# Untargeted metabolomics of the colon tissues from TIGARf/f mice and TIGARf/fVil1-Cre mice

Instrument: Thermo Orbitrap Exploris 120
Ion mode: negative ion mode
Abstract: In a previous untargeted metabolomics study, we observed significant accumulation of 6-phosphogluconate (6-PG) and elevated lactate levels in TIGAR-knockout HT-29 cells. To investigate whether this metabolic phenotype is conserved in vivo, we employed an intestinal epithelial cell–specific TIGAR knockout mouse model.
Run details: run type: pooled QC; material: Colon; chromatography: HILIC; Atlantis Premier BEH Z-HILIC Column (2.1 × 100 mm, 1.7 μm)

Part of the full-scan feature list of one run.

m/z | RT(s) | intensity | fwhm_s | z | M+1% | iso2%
239.9668 | 91 | 2.3e4 | 6 | - | - | -
120.0316 | 92 | 1.8e5 | 13 | - | - | -
85.0295 | 92 | 6.8e4 | 31 | - | - | -
128.0354 | 92 | 4.4e5 | 10 | - | - | -
116.9286 | 92 | 2.6e5 | 6 | - | - | -
73.0295 | 92 | 2.1e5 | 2 | - | - | -
204.0000 | 92 | 7.3e4 | 47 | - | - | -
418.9543 | 92 | 2.8e4 | 8 | - | - | -
83.0251 | 93 | 4.0e5 | 3 | - | - | -
143.9915 | 93 | 4.6e5 | 2 | - | - | -
179.0561 | 93 | 2.5e5 | 4 | - | - | -
116.0717 | 93 | 1.3e5 | 3 | - | - | -
111.0200 | 93 | 1.2e5 | 2 | - | - | -
134.0472 | 93 | 3.1e5 | 5 | - | - | -
85.0043 | 94 | 4.2e5 | 7 | - | - | -
74.0248 | 94 | 3.0e5 | 27 | - | - | -
184.0102 | 94 | 7.7e4 | 4 | - | - | -
73.0295 | 94 | 1.9e5 | 2 | - | - | -
74.0248 | 94 | 2.6e5 | 2 | - | - | -
131.0714 | 94 | 3.0e4 | 7 | - | - | -
130.0874 | 95 | 1.6e5 | 4 | - | - | -
120.0316 | 96 | 1.6e5 | 2 | - | - | -
184.0101 | 96 | 5.7e4 | 2 | - | - | -
522.8979 | 96 | 2.3e4 | 12 | - | - | -
134.0472 | 96 | 3.2e5 | 1 | - | - | -
85.0043 | 97 | 4.1e5 | 3 | - | - | -
183.0047 | 97 | 9.8e4 | 3 | - | - | -
139.9846 | 97 | 8.4e4 | 44 | - | - | -
135.0313 | 97 | 6.5e4 | 2 | - | - | -
93.0094 | 97 | 2.4e4 | 11 | - | - | -
73.0295 | 97 | 2.0e5 | 8 | - | - | -
120.0316 | 97 | 1.8e5 | 1 | 1 | 6 | -
114.0561 | 97 | 1.7e5 | 7 | - | - | -
184.0101 | 97 | 6.1e4 | 2 | - | - | -
162.9399 | 98 | 1.5e5 | 14 | - | - | -
116.9286 | 98 | 2.5e5 | 3 | - | - | -
119.9470 | 98 | 1.7e5 | 10 | - | - | -
121.0156 | 98 | 2.5e4 | 16 | - | - | -
143.9915 | 98 | 4.6e5 | 8 | - | - | -
123.9021 | 98 | 1.3e5 | 16 | - | - | -
134.0473 | 99 | 3.0e5 | 3 | - | - | -
219.1754 | 99 | 2.9e4 | 3 | - | - | -
126.9051 | 99 | 3.6e5 | 10 | - | - | -
135.0313 | 99 | 8.1e4 | 2 | - | - | -
169.9927 | 99 | 5.4e4 | 32 | - | - | -
183.0047 | 99 | 1.0e5 | 3 | - | - | -
120.0316 | 100 | 1.7e5 | 5 | - | - | -
89.0242 | 100 | 4.2e4 | 4 | - | - | -
109.0156 | 100 | 2.5e4 | 28 | - | - | -
184.0102 | 101 | 6.6e4 | 3 | - | - | -
114.0561 | 101 | 1.5e5 | 1 | - | - | -
128.0354 | 101 | 4.4e5 | 2 | - | - | -
85.0043 | 102 | 3.3e5 | 2 | - | - | -
74.0248 | 102 | 3.0e5 | 3 | - | - | -
184.0101 | 102 | 7.5e4 | 2 | - | - | -
134.0472 | 102 | 3.3e5 | 2 | - | - | -
126.9051 | 102 | 3.1e5 | 2 | - | - | -
116.9286 | 102 | 2.2e5 | 1 | - | - | -
130.0874 | 102 | 1.6e5 | 7 | - | - | -
74.0248 | 103 | 3.0e5 | 6 | - | - | -
143.9915 | 103 | 4.8e5 | 3 | - | - | -
116.9286 | 103 | 2.2e5 | 2 | - | - | -
101.0608 | 103 | 1.7e5 | 25 | - | - | -
179.0561 | 104 | 2.6e5 | 4 | - | - | -
162.9399 | 104 | 1.3e5 | 4 | - | - | -
183.0047 | 104 | 9.2e4 | 1 | - | - | -
135.0313 | 104 | 7.1e4 | 3 | - | - | -
112.9856 | 105 | 9.7e4 | 77 | - | - | -
126.9051 | 105 | 3.3e5 | 4 | - | - | -
114.0561 | 105 | 1.8e5 | 8 | - | - | -
73.0295 | 105 | 1.6e5 | 2 | - | - | -
146.9687 | 105 | 5.6e4 | 1 | - | - | -
119.9470 | 105 | 1.7e5 | 14 | - | - | -
111.0200 | 105 | 1.4e5 | 15 | - | - | -
184.0102 | 106 | 8.8e4 | 4 | - | - | -
162.9399 | 106 | 1.5e5 | 11 | - | - | -
134.0473 | 107 | 3.4e5 | 4 | - | - | -
120.0316 | 107 | 1.6e5 | 2 | - | - | -
128.0354 | 107 | 4.6e5 | 6 | - | - | -
83.0251 | 107 | 4.4e5 | 8 | - | - | -
183.0047 | 107 | 9.8e4 | 6 | - | - | -
151.0262 | 108 | 4.3e5 | 2 | 1 | 6 | -
236.0038 | 108 | 4.3e4 | 3 | - | - | -
504.9832 | 108 | 3.7e4 | 34 | - | - | -
238.9897 | 108 | 2.7e4 | 15 | - | - | -
194.9817 | 108 | 2.6e4 | 11 | - | - | -
110.0248 | 108 | 2.4e4 | 14 | - | - | -
74.0248 | 108 | 3.1e5 | 2 | - | - | -
130.0874 | 108 | 1.6e5 | 6 | - | - | -
237.9927 | 108 | 2.3e4 | 16 | - | - | -
203.0231 | 109 | 3.4e5 | 16 | - | - | -
108.0204 | 109 | 2.5e4 | 4 | - | - | -
291.0075 | 109 | 2.3e4 | 21 | - | - | -
126.9051 | 109 | 4.0e5 | 8 | - | - | -
116.9286 | 109 | 2.3e5 | 3 | - | - | -
120.0316 | 109 | 1.6e5 | 3 | - | - | -
134.0473 | 109 | 3.4e5 | 3 | - | - | -
83.0251 | 109 | 4.1e5 | 4 | - | - | -
121.0156 | 109 | 2.6e4 | 11 | - | - | -
180.9235 | 110 | 3.7e4 | 20 | - | - | -
144.1031 | 110 | 2.7e4 | 5 | - | - | -
606.9411 | 110 | 2.3e4 | 2 | - | - | -
85.0045 | 111 | 2.5e5 | 2 | - | - | -
318.9954 | 111 | 9.6e4 | 22 | - | - | -
146.9704 | 111 | 2.9e4 | 2 | - | - | -
128.0354 | 111 | 4.7e5 | 3 | - | - | -
98.9491 | 111 | 1.3e5 | 21 | - | - | -
184.0102 | 111 | 1.0e5 | 4 | - | - | -
241.1446 | 111 | 2.7e4 | 9 | - | - | -
237.9929 | 111 | 2.5e4 | 11 | - | - | -
254.9485 | 112 | 3.8e4 | 8 | - | - | -
498.9753 | 112 | 3.6e4 | 18 | - | - | -
500.9575 | 112 | 2.4e4 | 6 | - | - | -
538.9260 | 112 | 2.4e4 | 10 | - | - | -
400.9980 | 113 | 1.0e5 | 44 | - | - | -
205.9976 | 113 | 3.0e4 | 19 | - | - | -
403.9726 | 113 | 2.9e4 | 3 | - | - | -
183.0047 | 113 | 1.0e5 | 11 | - | - | -
602.9604 | 113 | 2.8e4 | 13 | - | - | -
468.9586 | 113 | 2.4e4 | 17 | - | - | -
134.0472 | 113 | 3.6e5 | 2 | - | - | -
184.0102 | 114 | 1.3e5 | 5 | - | - | -
119.0170 | 114 | 1.0e5 | 38 | - | - | -
114.0561 | 114 | 1.9e5 | 5 | - | - | -
118.0160 | 114 | 2.8e4 | 9 | - | - | -
74.0248 | 114 | 3.1e5 | 8 | - | - | -
205.0008 | 114 | 2.5e4 | 14 | - | - | -
128.0354 | 115 | 4.9e5 | 3 | - | - | -
83.0251 | 115 | 4.4e5 | 5 | - | - | -
179.0561 | 115 | 3.0e5 | 11 | - | - | -
116.0717 | 115 | 1.6e5 | 19 | - | - | -
114.9207 | 115 | 4.2e4 | 31 | - | - | -
111.0200 | 115 | 1.5e5 | 8 | - | - | -
219.9776 | 115 | 1.3e5 | 45 | - | - | -
483.0012 | 115 | 4.4e4 | 18 | 1 | 32 | -
422.9801 | 115 | 2.5e4 | 22 | - | - | -
85.0044 | 116 | 3.5e5 | 2 | - | - | -
179.0561 | 116 | 2.9e5 | 1 | - | - | -
123.9021 | 116 | 1.3e5 | 30 | - | - | -
452.9834 | 116 | 3.5e4 | 11 | - | - | -
109.0156 | 116 | 2.3e4 | 25 | - | - | -
126.9051 | 116 | 3.6e5 | 4 | - | - | -
299.0063 | 116 | 1.4e5 | 81 | - | - | -
547.9881 | 116 | 3.0e4 | 7 | - | - | -
141.0136 | 116 | 2.8e4 | 1 | - | - | -
116.9286 | 117 | 2.3e5 | 5 | - | - | -
162.9399 | 117 | 1.3e5 | 3 | - | - | -
379.0033 | 117 | 2.9e4 | 15 | - | - | -
128.0353 | 117 | 5.0e5 | 3 | - | - | -
111.0200 | 117 | 1.5e5 | 2 | - | - | -
218.0064 | 118 | 1.2e5 | 61 | - | - | -
112.9856 | 118 | 1.0e5 | 74 | - | - | -
323.9716 | 118 | 3.3e4 | 4 | - | - | -
184.0101 | 118 | 1.2e5 | 1 | - | - | -
141.0132 | 118 | 2.5e4 | 4 | - | - | -
349.0760 | 118 | 2.5e4 | 3 | - | - | -
267.0735 | 118 | 1.6e5 | 2 | 1 | 14 | -
352.0506 | 118 | 3.4e4 | 1 | - | - | -
203.0231 | 119 | 4.9e5 | 15 | - | - | -
134.0472 | 119 | 3.8e5 | 1 | - | - | -
83.0251 | 119 | 4.7e5 | 4 | - | - | -
184.0101 | 119 | 1.2e5 | 2 | - | - | -
114.0561 | 120 | 2.0e5 | 8 | - | - | -
111.0200 | 120 | 1.5e5 | 2 | - | - | -
135.0313 | 120 | 8.2e4 | 15 | - | - | -
146.0347 | 120 | 2.8e4 | 6 | - | - | -
359.0141 | 120 | 7.1e4 | 42 | - | - | -
666.9512 | 120 | 2.8e4 | 20 | - | - | -
408.9487 | 120 | 2.4e4 | 11 | - | - | -
205.0009 | 120 | 2.4e4 | 20 | - | - | -
473.2824 | 120 | 2.3e4 | 3 | - | - | -
74.0248 | 120 | 3.4e5 | 10 | - | - | -
416.9720 | 120 | 3.5e4 | 19 | - | - | -
136.0265 | 120 | 2.3e4 | 3 | - | - | -
141.0207 | 120 | 2.4e4 | 4 | - | - | -
307.9977 | 121 | 9.7e4 | 153 | - | - | -
284.0326 | 121 | 2.4e4 | 2 | - | - | -
119.0238 | 121 | 2.3e4 | 15 | - | - | -
126.9051 | 121 | 3.3e5 | 2 | - | - | -
224.0234 | 121 | 2.4e4 | 3 | - | - | -
628.9831 | 121 | 2.3e4 | 10 | - | - | -
128.0354 | 122 | 5.2e5 | 3 | - | - | -
181.9952 | 122 | 2.8e4 | 7 | - | - | -
606.9410 | 122 | 2.4e4 | 5 | - | - | -
381.0091 | 122 | 9.7e4 | 39 | - | - | -
191.9838 | 122 | 2.6e4 | 3 | - | - | -
204.0000 | 122 | 1.5e5 | 34 | - | - | -
162.9399 | 122 | 1.4e5 | 11 | - | - | -
171.0150 | 122 | 3.5e4 | 4 | - | - | -
422.9897 | 122 | 2.3e4 | 5 | - | - | -
128.0354 | 122 | 5.2e5 | 4 | - | - | -
126.9051 | 122 | 3.7e5 | 2 | - | - | -
184.0102 | 122 | 1.4e5 | 2 | - | - | -
226.8014 | 123 | 3.0e4 | 4 | - | - | -
73.0295 | 123 | 1.4e5 | 8 | - | - | -
183.0047 | 123 | 1.0e5 | 20 | - | - | -
85.0043 | 123 | 4.5e5 | 12 | - | - | -
126.9050 | 124 | 3.4e5 | 1 | - | - | -
301.9808 | 124 | 4.8e4 | 43 | - | - | -
401.9991 | 124 | 2.4e4 | 15 | - | - | -
